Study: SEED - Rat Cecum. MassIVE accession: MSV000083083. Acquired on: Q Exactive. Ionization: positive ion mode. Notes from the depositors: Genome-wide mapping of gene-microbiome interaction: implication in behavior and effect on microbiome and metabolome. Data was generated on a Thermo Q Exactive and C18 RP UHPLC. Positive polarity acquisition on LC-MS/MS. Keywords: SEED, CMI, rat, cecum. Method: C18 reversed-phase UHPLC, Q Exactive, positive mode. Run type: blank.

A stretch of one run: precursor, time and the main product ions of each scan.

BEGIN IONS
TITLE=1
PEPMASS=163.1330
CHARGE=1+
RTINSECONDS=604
80.932 20
80.945 26
100.024 96
113.964 70
118.035 19
121.958 39
131.974 30
139.982 100
140.030 27
140.973 21
END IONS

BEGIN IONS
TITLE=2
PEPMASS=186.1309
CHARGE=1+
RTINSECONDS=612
61.011 37
79.021 71
88.022 15
93.037 68
95.016 43
121.966 59
122.965 37
163.115 100
163.988 35
186.129 52
END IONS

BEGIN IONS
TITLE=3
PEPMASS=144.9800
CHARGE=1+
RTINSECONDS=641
62.929 21
103.956 14
121.966 100
122.970 1
144.982 5
END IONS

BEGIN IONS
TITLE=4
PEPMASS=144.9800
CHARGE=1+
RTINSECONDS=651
62.929 19
103.956 14
121.966 100
122.969 1
144.982 4
END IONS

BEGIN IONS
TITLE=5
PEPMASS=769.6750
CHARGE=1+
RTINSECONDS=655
197.012 20
198.990 5
213.006 30
214.986 43
229.002 100
230.982 5
232.996 18
247.012 20
248.991 5
474.942 4
END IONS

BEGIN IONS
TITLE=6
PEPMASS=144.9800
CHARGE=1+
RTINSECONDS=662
62.929 17
103.956 14
120.965 1
121.966 100
131.962 1
144.982 5
END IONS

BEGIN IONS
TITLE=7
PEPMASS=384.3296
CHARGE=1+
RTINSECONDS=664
59.986 2
70.006 2
92.053 14
298.935 2
384.329 100
END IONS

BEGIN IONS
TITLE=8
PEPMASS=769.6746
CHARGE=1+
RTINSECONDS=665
197.012 15
198.992 6
213.006 30
214.986 44
215.987 4
229.002 100
230.001 6
230.981 6
232.996 13
247.012 22
END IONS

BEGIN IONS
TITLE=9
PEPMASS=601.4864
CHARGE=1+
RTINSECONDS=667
197.012 11
213.007 15
214.986 35
229.002 100
230.979 8
232.998 13
247.013 10
255.918 8
473.440 9
491.806 8
END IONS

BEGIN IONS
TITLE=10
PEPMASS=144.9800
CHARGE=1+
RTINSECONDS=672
62.929 18
103.956 13
120.965 2
121.966 100
144.982 6
END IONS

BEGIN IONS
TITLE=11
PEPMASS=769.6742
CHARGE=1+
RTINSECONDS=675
197.012 15
198.991 6
213.007 32
214.986 52
229.002 100
230.004 5
230.981 7
232.996 13
247.011 28
248.991 5
END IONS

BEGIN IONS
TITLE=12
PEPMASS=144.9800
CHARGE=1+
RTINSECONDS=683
62.929 17
103.956 12
120.965 2
121.966 100
144.982 4
END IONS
